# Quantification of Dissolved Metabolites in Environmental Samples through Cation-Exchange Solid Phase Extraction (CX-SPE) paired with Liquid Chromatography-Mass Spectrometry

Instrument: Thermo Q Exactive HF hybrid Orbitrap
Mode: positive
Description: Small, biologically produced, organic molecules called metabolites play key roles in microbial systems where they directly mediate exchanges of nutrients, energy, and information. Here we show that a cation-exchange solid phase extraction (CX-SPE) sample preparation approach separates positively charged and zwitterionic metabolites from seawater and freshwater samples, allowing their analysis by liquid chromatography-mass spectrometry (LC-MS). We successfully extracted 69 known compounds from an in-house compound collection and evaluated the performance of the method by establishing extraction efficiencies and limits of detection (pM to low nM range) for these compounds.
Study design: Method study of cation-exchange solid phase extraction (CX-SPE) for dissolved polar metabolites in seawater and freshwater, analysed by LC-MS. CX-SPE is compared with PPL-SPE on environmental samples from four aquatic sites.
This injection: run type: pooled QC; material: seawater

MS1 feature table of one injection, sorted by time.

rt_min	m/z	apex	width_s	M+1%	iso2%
10.52	250.178	1.8e4	102	-	-
10.53	166.975	8.2e4	184	-	-
10.53	178.058	3.8e4	54	-	-
10.53	163.080	2.1e4	16	-	-
10.53	126.055	1.8e4	25	-	-
10.53	316.015	1.7e4	49	-	-
10.55	587.249	2.1e4	18	-	-
10.55	203.072	1.9e4	11	-	-
10.55	223.038	1.8e4	9	-	-
10.57	121.076	1.9e4	143	-	-
10.58	253.111	2.3e4	13	-	-
10.58	229.199	1.8e4	9	-	-
10.58	474.145	1.8e4	10	-	-
10.60	447.692	6.5e4	69	-	-
10.60	224.100	2.2e4	287	-	-
10.60	340.042	1.8e4	29	-	-
10.60	299.160	1.6e4	11	-	-
10.61	121.029	2.0e4	229	-	-
10.61	202.108	1.9e4	8	-	-
10.63	246.134	2.4e4	49	-	-
10.63	189.087	2.0e4	14	-	-
10.63	176.128	1.7e4	9	-	-
10.65	106.053	5.7e4	10	-	-
10.66	220.064	3.6e4	16	-	-
10.66	179.056	2.2e4	19	-	-
10.68	130.098	1.4e5	4	-	-
10.68	103.087	1.3e5	4	-	-
10.68	129.102	1.3e5	5	-	-
10.68	127.087	1.3e5	4	-	-
10.68	114.103	1.3e5	4	-	-
10.68	117.066	1.1e5	5	-	-
10.68	99.092	1.0e5	4	-	-
10.68	131.082	9.6e4	4	-	-
10.68	154.098	8.8e4	4	-	-
10.68	100.087	8.0e4	5	-	-
10.68	137.082	7.8e4	5	-	-
10.68	155.093	7.8e4	5	-	-
10.68	114.067	7.4e4	4	-	-
10.68	142.098	7.4e4	4	-	-
10.68	116.082	7.2e4	5	-	-
10.68	144.113	6.9e4	8	-	-
10.68	146.093	6.2e4	4	-	-
10.68	128.118	6.2e4	4	-	-
10.68	151.098	6.2e4	5	-	-
10.68	138.066	6.0e4	5	-	-
10.68	117.103	5.8e4	4	-	-
10.68	100.051	5.5e4	7	-	-
10.68	167.093	5.3e4	4	-	-
10.68	168.113	5.2e4	5	-	-
10.68	99.067	5.1e4	4	-	-
10.68	144.077	5.1e4	11	-	-
10.68	170.093	5.1e4	5	-	-
10.68	130.134	5.0e4	5	-	-
10.68	150.103	4.9e4	6	-	-
10.68	139.098	4.9e4	4	-	-
10.68	156.113	4.4e4	4	-	-
10.68	179.093	4.4e4	7	-	-
10.68	141.077	4.3e4	4	-	-
10.68	158.093	4.2e4	11	-	-
10.68	89.035	4.1e4	7	-	-
10.68	181.109	4.1e4	13	-	-
10.68	141.074	4.1e4	5	-	-
10.68	132.077	4.1e4	5	-	-
10.68	141.066	3.8e4	6	-	-
10.68	193.109	3.5e4	7	-	-
10.68	152.118	3.4e4	12	-	-
10.68	142.061	3.2e4	8	-	-
10.68	103.051	3.0e4	11	-	-
10.68	178.108	3.0e4	10	-	-
10.68	115.051	2.8e4	11	-	-
10.68	381.110	2.1e4	17	-	-
10.68	100.040	2.1e4	29	-	-
10.68	180.113	1.8e4	21	-	-
10.68	219.047	1.7e4	21	-	-
10.68	124.100	1.7e4	22	-	-
10.68	319.055	1.7e4	30	-	-
10.68	135.067	1.7e4	18	-	-
10.69	195.088	2.5e4	44	-	-
10.69	137.071	2.4e4	58	-	-
10.69	448.693	2.2e4	12	-	-
10.69	182.129	1.9e4	10	-	-
10.69	127.062	1.8e4	22	-	-
10.71	198.149	2.0e4	98	-	-
10.73	133.064	2.5e4	74	-	-
10.74	84.058	2.0e4	12	-	-
10.76	335.158	1.8e4	48	-	-
10.77	102.067	1.2e5	5	-	-
10.77	130.098	9.3e4	5	-	-
10.77	114.103	8.6e4	5	-	-
10.77	116.082	5.5e4	5	-	-
10.77	155.093	4.9e4	4	-	-
10.77	169.109	4.9e4	3	-	-
10.77	153.114	4.7e4	6	-	-
10.77	99.067	3.7e4	4	-	-
10.77	666.133	3.3e4	21	-	-
10.77	141.102	3.0e4	8	-	-
10.77	184.108	2.3e4	4	-	-
10.77	113.083	2.1e4	4	-	-
10.77	170.129	2.1e4	16	-	-
10.77	86.072	1.9e4	13	-	-
10.77	169.097	1.8e4	5	-	-
10.77	120.056	1.8e4	107	-	-
10.77	202.180	1.8e4	26	-	-
10.77	153.102	1.7e4	12	-	-
10.77	113.046	1.7e4	16	-	-
10.77	239.149	1.6e4	61	-	-
10.79	139.050	3.1e4	103	-	-
10.79	313.996	2.0e4	171	-	-
10.79	155.082	1.9e4	22	-	-
10.79	237.076	1.8e4	12	-	-
10.81	105.045	9.0e4	86	-	-
10.84	312.117	5.3e4	17	-	-
10.84	186.222	1.9e4	12	-	-
10.85	209.043	2.5e4	18	-	-
10.89	124.040	5.2e4	16	-	-
10.89	291.138	2.4e4	21	-	-
10.89	68.050	2.1e4	56	-	-
10.90	130.050	1.5e5	4	-	-
10.90	140.034	3.3e4	124	-	-
10.92	122.060	1.7e4	21	-	-
10.93	175.071	2.3e4	15	-	-
10.93	112.040	2.1e4	111	-	-
10.93	114.055	2.0e4	56	-	-
10.93	140.107	1.8e4	20	-	-
10.95	137.038	2.9e4	13	-	-
10.98	233.124	2.6e4	13	-	-
11.01	219.047	1.7e4	14	-	-
11.05	131.163	1.7e4	70	-	-
11.06	810.133	9.2e4	19	28	-
11.08	117.055	7.2e4	11	-	-
11.08	384.221	2.0e4	79	-	-
11.09	678.996	1.9e4	45	-	-
11.11	369.101	1.9e4	35	-	-
11.13	492.324	1.8e4	171	-	-
11.14	133.061	1.2e5	14	-	-
11.14	177.025	2.8e4	15	-	-
11.16	181.170	1.6e4	127	-	-
11.18	84.045	9.4e4	22	-	-
11.18	169.058	6.6e4	21	-	-
11.18	345.078	6.3e4	18	-	-
11.18	316.188	2.3e4	184	-	-
11.19	155.043	5.5e4	25	-	-
11.19	191.040	2.2e4	13	-	-
11.19	171.076	2.1e4	13	-	-
11.19	352.260	1.7e4	97	-	-
11.21	198.060	3.6e4	11	-	-
11.21	137.082	2.9e4	7	-	-
11.23	113.108	8.5e4	7	-	-
11.23	102.067	8.1e4	7	-	-
11.23	114.067	6.3e4	12	-	-
11.23	114.103	6.2e4	9	-	-
11.23	130.098	4.9e4	5	-	-
11.23	133.074	4.6e4	10	-	-
11.23	139.098	2.7e4	18	-	-
11.23	144.113	2.7e4	5	-	-
11.23	99.067	2.6e4	4	-	-
11.23	170.092	2.5e4	5	-	-
11.23	128.118	2.3e4	7	-	-
11.23	153.114	2.2e4	8	-	-
11.23	159.113	2.0e4	12	-	-
11.23	156.113	1.7e4	5	-	-
11.23	164.093	1.6e4	9	-	-
11.24	397.974	1.7e4	29	-	-
11.26	280.092	7.5e4	11	-	-
11.26	190.130	2.0e4	4	-	-
11.28	515.988	1.9e4	5	-	-
11.29	252.078	3.9e4	12	-	-
11.31	245.107	2.7e4	9	-	-
11.31	217.130	2.5e4	11	-	-
11.31	137.107	1.7e4	37	-	-
11.32	230.096	1.2e5	12	13	-
11.32	854.158	2.5e4	17	-	-
11.34	151.062	1.9e4	9	-	-
11.36	186.106	1.7e4	8	-	-
11.37	230.150	2.2e4	173	-	-
11.44	664.118	3.9e4	16	-	-
11.45	722.510	2.1e4	65	-	-
11.45	149.064	1.8e4	12	-	-
11.47	291.069	2.7e4	81	-	-
11.47	412.993	2.1e4	31	-	-
11.47	192.024	1.8e4	12	-	-
11.49	137.071	1.7e4	51	-	-
11.52	608.107	2.2e4	15	-	-
11.52	126.086	1.6e4	18	-	-
11.53	348.071	7.9e4	16	-	-
11.53	419.001	3.8e4	18	-	-
11.55	431.033	5.5e4	13	-	-
11.55	586.125	1.9e4	16	-	-
11.57	141.047	5.5e4	23	-	-
11.57	564.144	2.7e4	14	-	-
11.58	352.059	6.0e4	17	-	-
11.58	154.098	3.0e4	24	-	-
11.60	397.020	1.3e5	17	15	-
11.60	453.015	5.3e4	18	-	-
11.60	249.096	5.3e4	14	-	-
11.60	88.040	5.0e4	16	-	-
11.60	474.997	4.3e4	15	-	-
11.60	102.034	2.0e4	36	-	-
11.60	216.095	1.8e4	28	-	-
11.62	225.087	2.3e4	19	-	-
11.63	150.014	5.0e4	15	-	-
11.65	377.056	2.0e4	24	-	-
11.66	179.065	3.6e4	119	-	-
11.68	169.109	2.0e4	8	-	-
11.68	128.118	1.8e4	9	-	-
11.68	242.223	1.8e4	52	-	-
11.68	170.093	1.7e4	14	-	-
11.68	232.980	1.7e4	13	-	-
11.68	152.118	1.6e4	14	-	-
11.70	247.048	2.0e4	38	-	-
11.71	587.750	1.9e4	17	-	-
11.71	141.102	1.6e4	30	-	-
11.73	114.103	3.4e4	7	-	-
11.73	382.877	2.9e4	96	-	-
11.73	210.998	2.7e4	19	-	-
11.73	130.098	2.7e4	15	-	-
11.73	137.082	2.4e4	24	-	-
11.73	139.098	2.1e4	30	-	-
11.73	116.082	1.8e4	11	-	-
11.73	280.900	1.8e4	56	-	-
11.73	160.108	1.7e4	10	-	-
11.74	336.862	2.0e4	98	-	-
11.78	106.053	5.0e4	62	-	-
11.79	266.124	3.2e4	22	-	-
11.79	117.103	2.0e4	34	-	-
11.81	117.066	7.1e4	17	-	-
11.81	161.129	5.1e4	177	-	-
11.81	355.074	4.6e4	24	-	-
11.81	120.003	2.0e4	10	-	-
11.81	678.996	1.6e4	15	-	-
11.83	76.040	1.0e5	13	-	-
11.83	103.051	5.8e4	11	-	-
11.83	105.074	4.5e4	12	-	-
11.84	87.045	1.5e5	10	-	-
11.84	360.150	1.0e5	14	17	-
11.84	155.154	5.6e4	31	-	-
11.84	131.163	1.9e4	70	-	-
11.86	69.034	2.8e4	11	-	-
11.86	387.087	1.9e4	24	-	-
11.88	217.082	3.7e4	14	-	-
11.89	154.017	2.6e4	14	-	-
11.91	401.887	1.7e4	61	-	-
11.93	378.863	2.3e4	101	-	-
11.94	335.978	2.4e4	100	-	-
11.96	130.050	1.2e5	14	-	-
11.96	190.071	8.3e4	14	-	-
11.96	212.053	7.5e4	13	-	-
11.96	192.024	4.3e4	14	-	-
11.96	253.999	1.6e4	9	-	-
11.97	84.045	7.6e4	17	-	-
11.97	214.006	3.0e4	14	-	-
11.97	184.002	2.7e4	19	-	-
11.97	322.867	2.5e4	51	-	-
11.99	276.895	2.3e4	118	-	-
11.99	279.903	2.1e4	97	-	-
12.01	140.038	9.2e4	17	-	-
12.01	300.885	6.9e4	107	-	-
12.01	133.063	2.3e4	18	-	-
12.01	162.020	2.0e4	14	-	-
12.06	278.903	1.2e5	117	-	-
12.06	400.888	6.2e4	117	-	-
12.06	399.891	1.9e4	114	-	-
12.09	220.067	2.4e4	14	-	-
12.11	218.936	8.3e4	122	-	-
12.11	338.870	2.4e4	104	-	-
12.12	269.062	3.3e4	14	-	-
12.14	356.881	3.7e4	103	-	-
12.14	291.044	2.2e4	20	-	-
12.16	103.062	3.7e4	26	-	-
12.16	158.118	1.9e4	22	-	-
12.16	239.149	1.7e4	49	-	-
12.17	100.051	4.1e4	7	-	-
12.17	142.061	1.8e4	8	-	-
12.17	175.098	1.7e4	23	-	-
12.19	141.066	2.0e4	26	-	-
12.19	127.050	2.0e4	30	-	-
12.21	140.082	9.4e4	8	-	-
12.21	114.103	8.5e4	6	-	-
12.21	102.067	8.4e4	6	-	-
12.21	130.098	7.1e4	6	-	-
12.21	99.092	6.8e4	6	-	-
12.21	100.087	6.5e4	6	-	-
12.21	154.097	5.8e4	7	-	-
12.21	132.077	5.5e4	6	-	-
12.21	138.066	5.3e4	9	-	-
12.21	169.108	4.5e4	6	-	-
12.21	130.134	4.3e4	8	-	-
12.21	153.113	4.3e4	5	-	-
12.21	137.082	4.2e4	7	-	-
12.21	116.082	4.0e4	6	-	-
12.21	117.103	3.9e4	7	-	-
12.21	99.067	3.6e4	5	-	-
12.21	139.098	3.5e4	10	-	-
12.21	154.134	3.4e4	7	-	-
12.21	144.113	3.3e4	5	-	-
12.21	128.118	3.3e4	5	-	-
12.21	155.093	3.2e4	4	-	-
12.21	179.093	3.0e4	10	-	-
12.21	162.113	2.6e4	8	-	-
12.21	141.077	2.6e4	5	-	-
12.21	152.118	2.5e4	13	-	-
12.21	156.113	2.4e4	6	-	-
12.21	170.092	2.4e4	4	-	-
12.21	174.087	2.3e4	19	-	-
12.21	193.109	2.2e4	7	-	-
12.21	141.102	2.1e4	18	-	-
12.21	185.140	2.0e4	11	-	-
12.21	86.072	1.9e4	73	-	-
12.21	103.051	1.7e4	10	-	-
12.21	169.097	1.6e4	13	-	-
12.21	160.108	1.6e4	25	-	-
12.22	134.045	1.2e5	15	-	-
12.22	178.009	5.0e4	14	-	-
12.22	118.061	3.3e4	10	-	-
12.22	88.040	2.6e4	15	-	-
12.22	133.064	2.0e4	57	-	-
12.24	201.033	5.2e4	11	-	-
12.24	199.991	3.9e4	13	-	-
12.25	140.959	7.0e4	124	-	-
12.25	240.918	3.8e4	84	-	-
12.25	207.105	2.3e4	14	-	-
12.25	223.015	1.7e4	7	-	-
12.29	294.952	6.7e4	262	-	-
12.29	245.079	5.2e4	231	-	-
12.29	396.916	2.2e4	115	-	-
12.32	340.042	1.8e4	24	-	-
12.35	347.139	3.6e4	19	-	-
12.37	274.996	2.0e4	18	-	-
12.39	202.934	2.4e4	60	-	-
12.40	241.031	4.1e4	12	-	-
12.42	339.038	1.9e4	12	-	-
12.44	164.007	9.9e4	716	-	-
12.44	317.056	9.1e4	12	13	-
12.44	273.119	4.3e4	15	-	-
12.44	367.992	4.1e4	12	-	-
12.44	389.973	3.6e4	10	-	-
12.44	296.918	2.1e4	68	-	-
12.44	302.019	2.0e4	6	-	-
12.44	402.884	2.0e4	40	-	-
12.45	112.040	1.7e4	25	-	-
12.47	397.974	2.6e4	25	-	-
12.48	158.045	2.1e4	10	-	-
12.48	220.019	2.0e4	9	-	-
12.50	354.012	6.5e4	14	19	48
12.52	176.055	5.9e4	11	-	-
12.52	198.037	5.8e4	12	-	-
12.52	375.994	2.7e4	12	-	-
12.52	310.022	1.8e4	11	-	-
12.53	560.079	5.1e4	14	-	-
12.53	402.016	1.9e4	94	-	-
12.55	194.997	1.9e4	170	-	-
12.57	173.021	2.6e4	8	-	-
12.58	98.985	3.9e4	19	-	-
12.62	181.033	9.5e4	305	-	-
12.63	398.125	3.1e4	12	-	-
12.63	587.750	2.8e4	22	-	-
12.63	366.109	2.1e4	34	-	-
12.63	415.102	1.7e4	5	-	-
12.65	89.042	1.8e4	11	-	-
12.66	213.094	2.3e4	8	-	-
12.66	84.081	1.7e4	18	-	-
12.68	371.187	1.4e5	11	-	-
12.68	483.110	9.1e4	11	-	-
12.68	588.233	8.8e4	11	-	-
12.68	435.104	8.4e4	12	-	-
12.68	461.128	8.3e4	10	-	-
12.68	393.120	6.2e4	12	-	-
12.68	112.062	3.8e4	19	-	-
12.68	379.150	3.7e4	11	-	-
12.68	437.101	3.2e4	14	-	-
12.68	505.092	3.0e4	9	-	-
12.68	457.086	2.3e4	12	-	-
12.68	731.302	1.8e4	7	-	-
12.68	97.051	1.8e4	16	-	-
12.68	545.110	1.8e4	9	-	-
12.68	352.260	1.7e4	29	-	-
12.68	527.158	1.7e4	30	-	-
12.70	337.153	4.2e4	11	-	-
12.70	349.018	4.1e4	13	-	-
12.70	374.195	3.2e4	12	-	-
12.70	477.104	1.8e4	9	-	-
12.70	610.216	1.8e4	7	-	-
12.71	351.013	1.9e4	10	-	-
12.73	521.179	2.1e4	7	-	-
12.75	587.249	3.8e4	68	-	-
12.75	157.134	2.2e4	102	-	-
12.75	543.161	1.7e4	5	-	-
12.76	102.034	1.7e4	8	-	-
12.79	138.055	2.0e4	23	-	-
12.81	294.969	4.5e4	14	-	-
12.81	396.068	2.9e4	8	-	-
12.81	239.070	2.0e4	14	-	-
12.81	383.010	1.9e4	6	-	-
12.83	228.997	9.8e4	13	-	-
12.83	329.014	5.6e4	9	-	-
12.83	307.031	4.8e4	8	-	-
12.83	608.089	4.4e4	12	28	-
12.83	350.995	4.2e4	10	-	-
12.83	400.093	4.0e4	12	-	-
12.83	333.038	3.5e4	9	-	-
